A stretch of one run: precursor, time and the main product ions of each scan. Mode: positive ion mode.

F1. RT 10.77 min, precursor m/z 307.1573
197.011[21] 198.991[17] 213.007[37] 214.986[52] 225.043[13] 229.001[100] 232.997[19] 241.038[12] 247.012[25] 257.033[21]

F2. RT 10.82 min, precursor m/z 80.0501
53.003[58] 53.998[10] 77.777[3] 80.050[100]

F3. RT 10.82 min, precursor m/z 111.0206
55.055[7] 69.071[16] 70.066[100] 83.050[4] 88.005[47] 93.070[5] 97.010[30]

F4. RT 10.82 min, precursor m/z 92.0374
52.019[100] 59.931[10] 65.027[15] 68.996[4] 89.003[14]

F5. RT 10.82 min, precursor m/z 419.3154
50.972[4] 56.014[4] 57.071[61] 71.086[99] 85.102[60] 149.023[100] 231.900[4] 258.251[4] 259.188[4] 303.336[11]

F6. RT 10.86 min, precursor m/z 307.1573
197.011[21] 198.991[16] 213.007[32] 214.986[53] 225.043[12] 229.001[100] 232.996[23] 241.038[12] 247.012[25] 257.032[21]

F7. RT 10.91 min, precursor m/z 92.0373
52.019[100] 59.931[8] 65.026[9] 66.022[8] 89.002[23]

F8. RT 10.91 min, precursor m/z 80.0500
52.518[2] 53.003[62] 53.998[11] 65.259[2] 76.516[2] 80.050[100]

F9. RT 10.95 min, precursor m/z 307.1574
197.013[20] 198.991[19] 213.007[36] 214.986[47] 225.042[13] 229.002[100] 232.997[17] 247.012[30] 255.053[11] 257.033[18]

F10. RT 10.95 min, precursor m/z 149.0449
65.039[47] 73.047[25] 75.027[16] 83.040[10] 91.058[61] 93.037[16] 107.050[11] 121.029[100] 121.039[18] 149.045[29]

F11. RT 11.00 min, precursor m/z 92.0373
50.895[5] 52.019[100] 65.027[11] 75.974[7] 80.987[5] 89.002[10]

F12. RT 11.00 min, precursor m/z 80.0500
53.003[53] 53.998[11] 54.897[2] 58.044[3] 80.050[100]

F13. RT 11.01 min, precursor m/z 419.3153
57.071[54] 64.040[5] 71.086[100] 85.102[45] 104.909[4] 125.861[4] 149.023[90] 167.949[5] 416.879[4]

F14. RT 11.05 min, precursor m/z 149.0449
50.911[14] 65.039[42] 73.047[35] 75.027[19] 91.058[66] 93.037[18] 121.028[100] 121.038[23] 144.964[15] 149.045[41]

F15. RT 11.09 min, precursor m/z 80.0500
50.046[3] 53.003[53] 53.998[11] 80.050[100]

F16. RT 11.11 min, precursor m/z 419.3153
57.071[44] 68.939[4] 71.086[100] 85.102[43] 149.023[81] 233.881[4]

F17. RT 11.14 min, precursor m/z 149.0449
65.039[33] 73.047[27] 88.885[14] 91.058[71] 93.037[17] 107.049[28] 121.029[100] 121.039[21] 149.045[46]

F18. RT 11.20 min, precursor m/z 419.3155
57.070[45] 71.086[100] 85.102[43] 140.078[5] 144.032[5] 149.023[80] 223.986[6] 237.085[5] 303.125[6] 303.328[7]

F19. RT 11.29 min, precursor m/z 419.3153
57.071[55] 71.086[100] 85.102[52] 107.863[6] 149.023[92] 220.276[16] 303.323[9] 379.174[7] 403.036[7]

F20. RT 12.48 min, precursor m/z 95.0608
54.035[10] 67.055[3] 68.050[13] 82.880[2] 95.061[100]

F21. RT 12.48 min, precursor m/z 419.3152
53.003[2] 56.996[2] 57.071[47] 71.086[86] 85.102[43] 143.053[2] 149.023[100] 167.033[5] 223.002[2] 225.749[3]

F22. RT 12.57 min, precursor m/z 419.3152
57.071[38] 71.086[67] 85.102[37] 149.023[100] 167.033[2]

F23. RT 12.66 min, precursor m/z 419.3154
50.031[1] 53.003[2] 57.071[21] 71.086[42] 73.926[1] 85.102[21] 149.023[100] 177.830[1] 303.311[2] 303.346[2]

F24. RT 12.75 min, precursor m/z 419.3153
57.071[24] 63.044[3] 71.086[59] 85.102[20] 149.023[100] 180.006[3] 204.055[4] 235.832[3] 303.334[6]

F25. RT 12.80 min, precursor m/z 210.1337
58.066[7] 70.065[11] 88.076[34] 94.899[5] 106.087[100] 118.086[15] 119.906[5] 158.802[5] 167.993[8] 210.131[57]

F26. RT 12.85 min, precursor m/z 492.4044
57.071[9] 74.097[100] 145.908[4] 219.232[10] 219.258[23] 267.120[5]

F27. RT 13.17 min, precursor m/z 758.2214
73.047[25] 91.058[96] 149.045[15] 167.056[58] 225.043[29] 239.095[40] 299.062[100] 344.977[22] 359.029[46] 415.036[16]

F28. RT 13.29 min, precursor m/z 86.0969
56.050[6] 57.071[26] 58.066[31] 74.955[3] 86.097[100]

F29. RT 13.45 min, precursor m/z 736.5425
57.071[12] 74.097[100] 225.979[3] 290.235[2] 317.294[2] 383.140[4] 439.202[5] 495.265[11] 551.327[3] 607.387[3]

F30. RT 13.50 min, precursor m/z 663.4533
55.028[4] 57.071[28] 251.048[4] 307.111[2] 327.078[46] 383.140[55] 439.203[66] 495.266[100] 551.328[39] 607.392[8]

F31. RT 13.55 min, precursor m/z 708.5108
55.028[3] 57.071[15] 327.077[26] 383.140[48] 383.192[3] 439.203[55] 495.265[100] 551.328[52] 607.391[31] 663.448[7]

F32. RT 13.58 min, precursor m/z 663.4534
55.028[3] 57.071[25] 147.117[2] 251.047[4] 327.078[44] 383.140[52] 439.203[66] 495.265[100] 551.328[35] 607.391[7]

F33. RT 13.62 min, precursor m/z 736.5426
57.071[13] 74.097[100] 327.077[3] 383.141[5] 439.203[6] 495.266[10] 551.328[5] 607.391[3]

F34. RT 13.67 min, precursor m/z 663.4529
55.028[3] 57.071[26] 147.116[3] 303.316[3] 327.078[43] 383.140[47] 439.203[63] 495.266[100] 551.329[39] 607.389[9]

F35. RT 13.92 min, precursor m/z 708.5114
57.070[20] 327.077[22] 383.141[33] 439.202[75] 440.485[6] 495.266[100] 551.327[59] 572.567[6] 607.391[28] 663.453[8]

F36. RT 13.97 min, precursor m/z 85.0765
55.919[5] 58.066[28] 68.050[12] 85.077[100]

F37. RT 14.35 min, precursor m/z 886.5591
475.212[48] 476.218[17] 477.231[18] 535.236[29] 547.237[27] 549.249[47] 579.252[18] 607.254[76] 608.263[100] 886.558[41]

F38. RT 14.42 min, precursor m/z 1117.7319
124.087[78] 247.166[8] 459.217[13] 460.225[8] 461.234[7] 533.255[100] 539.242[7] 592.268[29] 593.276[92] 871.572[48]

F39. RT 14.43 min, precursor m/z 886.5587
475.213[51] 476.220[19] 535.234[37] 547.235[26] 548.237[19] 549.249[67] 575.228[24] 607.256[66] 608.263[100] 886.562[44]

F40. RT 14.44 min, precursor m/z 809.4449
198.965[6] 270.986[28] 271.165[10] 286.980[5] 288.997[8] 301.212[6] 329.027[41] 553.205[44] 583.252[72] 809.445[100]

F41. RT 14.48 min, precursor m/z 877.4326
89.935[4] 198.965[4] 270.986[15] 271.163[4] 329.027[22] 345.022[4] 523.266[3] 553.206[30] 583.252[43] 809.444[100]

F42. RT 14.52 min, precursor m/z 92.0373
52.019[13] 55.042[2] 59.931[37] 60.931[2] 61.928[6] 65.027[2] 76.933[5] 86.942[5] 89.002[100] 90.001[25]

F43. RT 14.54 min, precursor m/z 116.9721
59.931[3] 72.045[100] 72.081[2] 74.938[3] 75.936[16] 76.933[2] 93.946[8] 100.112[4] 111.957[4] 116.972[3]

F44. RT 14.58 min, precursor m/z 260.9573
118.964[5] 134.959[16] 150.990[100] 152.969[5] 164.984[9] 166.985[88] 169.001[35] 181.001[47] 190.001[5] 260.956[5]

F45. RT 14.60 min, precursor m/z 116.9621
72.045[100] 72.081[1] 72.938[1] 74.938[3] 75.936[52] 93.946[21] 97.008[1] 111.957[11] 114.983[1] 116.962[6]

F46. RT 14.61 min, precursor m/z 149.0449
57.936[9] 65.039[26] 73.047[40] 75.027[27] 91.058[100] 93.038[43] 121.029[70] 121.037[13] 136.002[11] 149.044[55]

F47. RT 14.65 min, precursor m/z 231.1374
57.071[7] 74.097[100] 81.976[4] 148.087[5] 200.063[4]

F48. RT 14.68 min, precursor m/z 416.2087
57.071[3] 58.066[28] 74.097[100] 124.087[5] 164.984[2] 167.983[11] 181.145[15] 223.139[6] 247.943[2] 366.699[2]

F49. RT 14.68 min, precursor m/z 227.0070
103.024[9] 121.035[3] 133.035[100] 147.050[24] 151.045[42] 156.050[3] 165.061[16] 188.925[3] 196.997[4] 227.007[43]

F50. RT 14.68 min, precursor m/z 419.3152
51.923[3] 57.071[57] 71.086[100] 74.097[3] 85.102[47] 149.023[89] 220.824[8] 220.849[5] 303.319[4]

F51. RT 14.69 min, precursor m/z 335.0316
131.002[22] 149.012[50] 167.022[10] 186.958[6] 204.968[4] 228.968[8] 242.984[78] 246.980[6] 260.995[100] 284.012[5]

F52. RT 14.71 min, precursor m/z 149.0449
65.039[24] 73.047[33] 75.027[25] 79.980[9] 91.058[100] 93.038[42] 105.963[31] 121.029[50] 121.038[13] 149.044[51]

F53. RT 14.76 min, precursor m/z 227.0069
103.024[7] 121.035[5] 133.035[100] 147.050[20] 149.012[6] 151.045[45] 152.986[4] 165.061[19] 170.963[4] 227.007[41]

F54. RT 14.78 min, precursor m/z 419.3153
57.071[55] 71.086[100] 74.097[4] 85.102[51] 131.913[3] 149.023[92] 225.284[5] 241.158[4]

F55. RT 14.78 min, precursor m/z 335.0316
131.002[22] 149.012[49] 167.023[10] 186.959[8] 204.969[4] 228.969[7] 242.984[77] 246.979[5] 260.995[100] 284.011[5]

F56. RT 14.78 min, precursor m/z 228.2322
134.036[10] 135.023[5] 149.012[5] 152.046[5] 154.982[10] 168.997[4] 172.992[5] 180.998[5] 199.009[10] 228.232[100]

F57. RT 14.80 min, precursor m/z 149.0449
65.039[25] 73.047[43] 75.027[27] 91.058[100] 93.037[48] 121.029[78] 121.038[17] 149.045[64]

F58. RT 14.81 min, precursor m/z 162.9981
80.946[24] 97.008[36] 116.966[50] 121.958[13] 125.002[10] 133.007[14] 135.023[9] 139.982[100] 145.007[24] 151.018[51]

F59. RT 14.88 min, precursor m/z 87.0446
53.003[3] 55.055[6] 56.965[100] 59.050[9] 69.070[52] 74.976[3] 75.010[9] 84.016[13] 85.007[3] 87.045[43]

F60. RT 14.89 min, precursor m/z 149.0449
65.039[13] 73.047[40] 75.027[26] 81.115[10] 91.058[100] 93.037[46] 106.075[9] 121.029[44] 121.038[11] 149.045[51]

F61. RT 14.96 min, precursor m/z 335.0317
131.002[17] 149.012[50] 167.022[9] 204.969[4] 228.969[7] 242.957[5] 242.984[76] 246.981[4] 260.995[100] 284.009[7]

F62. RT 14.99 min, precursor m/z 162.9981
80.946[24] 97.008[27] 116.966[44] 125.003[7] 133.007[12] 135.022[11] 137.039[6] 139.982[100] 145.008[24] 151.018[42]

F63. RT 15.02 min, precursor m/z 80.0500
53.003[58] 53.998[11] 70.895[4] 76.933[4] 80.050[100]

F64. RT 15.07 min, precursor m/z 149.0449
65.039[16] 72.937[15] 73.047[44] 75.027[34] 91.058[100] 93.037[42] 95.974[10] 121.029[40] 149.045[61]

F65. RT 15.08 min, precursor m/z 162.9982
80.946[26] 97.008[35] 116.966[52] 125.002[9] 133.008[16] 135.023[12] 137.039[9] 139.982[100] 145.008[27] 151.018[53]

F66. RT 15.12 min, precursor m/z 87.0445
53.003[8] 55.055[9] 56.965[56] 57.935[3] 59.050[15] 69.071[100] 70.066[5] 75.010[7] 84.016[10] 87.045[86]

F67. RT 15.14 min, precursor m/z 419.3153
57.071[57] 71.086[100] 85.102[50] 124.907[4] 149.023[88]

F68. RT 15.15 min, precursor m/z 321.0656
142.982[9] 149.012[9] 154.982[30] 172.993[11] 180.997[13] 199.008[46] 211.007[23] 228.977[9] 229.019[100] 246.982[9]

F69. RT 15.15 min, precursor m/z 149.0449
65.039[33] 73.047[61] 75.027[39] 91.058[100] 93.037[67] 111.920[12] 121.028[46] 149.045[78]

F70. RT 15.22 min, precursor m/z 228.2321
142.982[36] 153.986[30] 154.982[98] 168.998[32] 172.992[26] 180.997[21] 198.012[26] 199.008[100] 211.008[23] 228.232[90]

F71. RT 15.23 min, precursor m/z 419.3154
57.071[47] 71.086[100] 85.102[52] 149.023[98] 225.279[7] 278.965[4] 336.762[5]

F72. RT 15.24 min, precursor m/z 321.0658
142.982[9] 154.981[25] 168.998[10] 172.992[14] 180.998[10] 199.008[46] 211.008[23] 221.037[17] 229.018[100] 246.981[9]

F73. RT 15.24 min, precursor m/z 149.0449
65.039[11] 73.047[35] 75.027[25] 91.058[100] 93.038[42] 121.029[45] 121.038[12] 128.844[11] 149.045[49]

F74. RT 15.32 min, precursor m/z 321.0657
154.982[22] 168.997[7] 172.992[9] 180.996[9] 199.008[50] 211.008[17] 228.977[5] 229.019[100] 246.980[8] 247.029[6]

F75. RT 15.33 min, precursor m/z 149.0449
65.039[13] 73.047[36] 75.027[21] 91.058[100] 93.037[33] 111.044[9] 121.029[48] 121.038[11] 121.064[13] 149.045[69]

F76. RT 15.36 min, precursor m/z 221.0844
57.999[2] 73.047[41] 83.086[2] 91.058[100] 99.009[2] 109.101[2] 111.081[3] 111.975[2] 114.073[3] 221.084[9]

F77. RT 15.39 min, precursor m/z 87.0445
53.003[6] 55.055[8] 56.966[26] 59.050[10] 67.055[3] 69.071[100] 70.066[9] 75.010[4] 84.015[5] 87.045[74]

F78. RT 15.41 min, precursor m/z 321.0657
142.982[7] 149.011[6] 154.981[22] 172.992[11] 180.997[4] 199.008[41] 211.008[18] 228.977[5] 229.019[100] 246.981[8]

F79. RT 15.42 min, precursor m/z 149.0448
65.039[12] 73.047[43] 75.027[24] 91.058[100] 93.037[55] 94.914[10] 111.045[10] 121.028[37] 149.045[62]

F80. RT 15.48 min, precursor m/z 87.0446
53.003[6] 55.055[7] 56.966[23] 56.968[3] 59.050[11] 69.070[100] 70.066[11] 75.010[3] 84.015[2] 87.045[72]

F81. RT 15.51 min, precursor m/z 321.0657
142.982[7] 149.012[6] 154.982[23] 172.992[15] 180.997[12] 199.008[45] 211.008[18] 219.821[15] 228.979[6] 229.018[100]

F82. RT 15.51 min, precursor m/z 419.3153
57.071[54] 71.086[100] 85.102[52] 149.023[92] 220.131[4] 313.678[4] 357.890[4]

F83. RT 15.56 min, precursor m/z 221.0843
73.047[43] 75.026[2] 91.058[100] 114.073[3] 121.065[2] 221.085[14]

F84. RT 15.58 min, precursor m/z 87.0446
53.003[4] 55.055[7] 56.966[20] 59.050[12] 67.055[2] 69.034[2] 69.071[100] 70.066[10] 84.015[5] 87.045[73]

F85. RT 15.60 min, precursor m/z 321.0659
149.012[5] 154.982[26] 168.997[6] 172.992[15] 180.998[12] 199.008[45] 211.008[19] 229.019[100] 229.045[5] 246.982[8]

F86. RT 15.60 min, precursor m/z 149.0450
65.039[14] 73.047[52] 75.027[24] 80.068[9] 91.058[100] 93.037[53] 121.028[34] 121.039[17] 127.941[8] 149.045[48]

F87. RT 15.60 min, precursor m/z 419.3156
52.080[3] 55.916[3] 57.071[46] 71.086[100] 85.102[47] 149.023[84] 363.982[4]

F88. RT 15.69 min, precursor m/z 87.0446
53.003[5] 55.055[8] 56.965[16] 57.034[2] 59.050[13] 67.055[3] 69.071[100] 70.066[16] 84.016[4] 87.045[72]

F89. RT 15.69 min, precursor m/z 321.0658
149.012[7] 154.982[23] 168.997[7] 172.993[11] 180.997[9] 199.008[47] 211.008[22] 219.808[5] 219.834[9] 229.019[100]

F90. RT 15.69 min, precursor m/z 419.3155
57.071[47] 71.086[100] 85.102[39] 87.023[5] 149.023[93] 166.945[5]

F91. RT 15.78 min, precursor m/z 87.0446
53.003[7] 55.055[10] 56.965[11] 59.050[12] 67.055[2] 69.070[100] 70.066[15] 75.010[3] 84.015[3] 87.045[71]

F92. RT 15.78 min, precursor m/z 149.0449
58.041[9] 65.039[20] 73.047[43] 75.027[28] 91.058[100] 93.037[50] 121.029[40] 121.064[8] 133.014[11] 149.045[68]

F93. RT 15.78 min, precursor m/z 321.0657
142.982[5] 149.013[5] 154.982[29] 168.998[7] 172.992[13] 180.998[11] 199.008[52] 211.008[25] 229.019[100] 246.979[7]

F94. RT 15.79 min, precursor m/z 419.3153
57.071[50] 63.972[3] 71.086[100] 85.102[46] 149.023[89] 264.296[4] 303.336[14] 351.763[4]

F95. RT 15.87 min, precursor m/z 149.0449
51.051[8] 65.039[12] 73.047[41] 74.097[10] 75.027[23] 91.058[100] 93.037[40] 102.892[10] 121.029[39] 149.045[61]

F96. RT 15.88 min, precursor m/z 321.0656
142.981[7] 154.982[28] 168.997[4] 172.992[10] 180.997[13] 199.008[50] 211.007[20] 219.829[13] 229.019[100] 246.979[8]

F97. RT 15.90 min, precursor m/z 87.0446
53.003[6] 55.055[8] 56.965[12] 59.050[12] 59.061[2] 67.055[3] 69.070[100] 70.066[15] 84.015[3] 87.045[71]

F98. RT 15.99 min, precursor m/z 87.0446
53.003[7] 55.055[14] 56.966[1] 59.050[18] 67.055[3] 69.034[1] 69.071[100] 70.066[7] 87.045[74]

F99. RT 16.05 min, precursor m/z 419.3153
57.071[48] 71.086[100] 72.877[3] 85.102[48] 149.023[89] 219.799[12] 219.827[11] 378.421[4] 380.703[4]

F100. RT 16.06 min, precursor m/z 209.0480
207.032[19] 209.048[100]

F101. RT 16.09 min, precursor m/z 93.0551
53.039[10] 57.034[100] 75.045[7] 91.055[20]

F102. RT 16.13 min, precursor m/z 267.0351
73.047[53] 88.880[10] 90.125[11] 91.058[100] 125.878[11] 128.852[9] 200.127[10] 229.001[24] 252.982[22] 265.022[16]

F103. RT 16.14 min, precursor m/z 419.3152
57.071[60] 71.086[100] 85.102[49] 149.023[91] 213.067[4] 222.780[10] 303.337[4] 359.379[4] 363.299[4] 397.376[5]

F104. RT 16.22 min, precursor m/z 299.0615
73.047[13] 91.058[27] 93.054[6] 225.041[5] 227.040[9] 268.997[40] 283.052[15] 284.031[5] 285.028[100] 299.063[22]

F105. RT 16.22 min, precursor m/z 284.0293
73.047[35] 91.058[52] 254.770[22] 269.976[100] 269.999[75]

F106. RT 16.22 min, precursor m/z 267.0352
73.047[53] 74.965[7] 91.058[100] 217.748[6] 222.060[19] 227.022[9] 229.002[35] 252.983[15] 265.020[15] 267.035[18]

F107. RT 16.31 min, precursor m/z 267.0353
65.975[5] 73.047[59] 91.058[100] 222.051[12] 222.073[10] 227.022[7] 229.001[30] 252.984[12] 265.020[9] 267.034[16]

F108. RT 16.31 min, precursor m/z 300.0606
269.996[35] 284.048[16] 286.028[100] 300.061[32]

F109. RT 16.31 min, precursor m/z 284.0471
62.984[16] 73.047[24] 81.074[18] 91.058[50] 93.055[27] 153.169[19] 269.977[97] 270.000[100] 284.050[72]

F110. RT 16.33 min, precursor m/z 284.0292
73.047[52] 79.009[20] 91.058[53] 93.054[29] 153.031[19] 165.950[27] 268.018[32] 269.977[100] 269.999[98]

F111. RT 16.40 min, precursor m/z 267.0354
73.047[51] 91.058[100] 150.875[5] 222.062[14] 227.023[10] 229.001[27] 252.984[15] 265.020[13] 267.032[9]

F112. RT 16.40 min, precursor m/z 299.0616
73.047[11] 91.058[22] 93.055[5] 225.042[3] 227.040[7] 267.019[6] 268.996[35] 283.049[19] 285.028[100] 299.061[11]

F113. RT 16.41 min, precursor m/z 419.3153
57.071[49] 71.086[100] 85.102[46] 93.971[2] 95.061[2] 149.023[85] 167.034[3] 219.812[10] 282.709[2] 303.322[4]

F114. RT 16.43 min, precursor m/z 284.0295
73.047[24] 91.058[56] 231.843[20] 269.149[18] 269.978[100] 270.000[76]

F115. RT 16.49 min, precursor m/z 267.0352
73.047[57] 91.058[100] 211.027[7] 227.022[14] 229.002[26] 247.013[6] 252.983[19] 265.019[11] 267.034[13]

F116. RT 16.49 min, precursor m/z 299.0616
73.047[12] 75.044[4] 91.058[22] 93.054[7] 219.823[15] 227.040[9] 268.997[37] 283.050[21] 285.028[100] 299.060[12]

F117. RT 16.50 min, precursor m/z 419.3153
57.071[58] 71.086[100] 85.102[49] 149.023[94] 303.327[3]

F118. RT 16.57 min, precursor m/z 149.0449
65.039[9] 73.047[39] 75.027[22] 91.058[100] 93.037[41] 93.054[13] 121.029[18] 121.065[8] 131.032[6] 149.045[46]

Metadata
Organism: Synechococcus elongatus
Mass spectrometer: Q Exactive HF
Study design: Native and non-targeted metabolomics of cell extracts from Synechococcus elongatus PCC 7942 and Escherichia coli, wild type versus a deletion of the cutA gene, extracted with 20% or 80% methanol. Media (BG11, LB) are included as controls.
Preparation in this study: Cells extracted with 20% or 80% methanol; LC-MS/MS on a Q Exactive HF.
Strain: PCC 7942
Genotype: wild type
Extract: 20% methanol
Dataset: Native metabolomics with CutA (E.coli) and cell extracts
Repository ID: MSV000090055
